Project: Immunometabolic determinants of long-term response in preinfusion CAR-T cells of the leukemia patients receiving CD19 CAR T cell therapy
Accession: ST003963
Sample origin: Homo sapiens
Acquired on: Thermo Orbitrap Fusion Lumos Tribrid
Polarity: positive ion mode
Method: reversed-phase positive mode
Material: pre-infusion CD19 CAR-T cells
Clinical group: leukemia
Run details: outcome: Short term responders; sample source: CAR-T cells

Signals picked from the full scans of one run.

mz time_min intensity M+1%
756.5515 9.07 5.2e5 -
400.3059 9.07 2.4e5 -
291.2531 9.07 2.3e5 -
804.6060 9.07 2.1e5 -
829.6137 9.07 1.6e5 -
852.6095 9.07 1.6e5 -
139.9878 9.08 9.9e5 -
788.6725 9.08 2.0e5 -
258.2428 9.08 3.2e5 -
213.1669 9.08 3.1e5 -
454.2933 9.08 2.3e5 -
200.2009 9.08 1.6e5 -
379.2644 9.09 1.6e5 -
530.3247 9.10 2.2e5 -
394.3292 9.11 1.7e5 -
139.9878 9.14 9.4e5 -
149.0234 9.15 6.9e5 -
113.1072 9.15 5.8e5 -
279.1592 9.15 5.1e5 -
297.0827 9.15 5.1e5 -
389.1120 9.15 2.0e5 -
339.2715 9.19 1.4e6 -
178.2831 9.19 8.0e5 -
137.0821 9.19 5.2e5 -
800.5797 9.19 3.9e5 -
772.6224 9.19 1.8e5 -
395.2770 9.20 1.3e6 29
355.2845 9.20 1.1e6 22
383.2977 9.20 2.8e5 -
368.4252 9.22 4.6e5 28
113.0708 9.23 1.5e6 -
882.4914 9.25 2.3e5 -
480.3088 9.25 1.6e5 -
124.0523 9.26 6.4e5 -
340.2745 9.26 3.9e5 -
123.0804 9.26 3.1e5 -
757.5556 9.26 2.8e5 -
848.5774 9.26 2.7e5 51
832.5827 9.26 2.4e5 62
323.2767 9.26 2.3e5 -
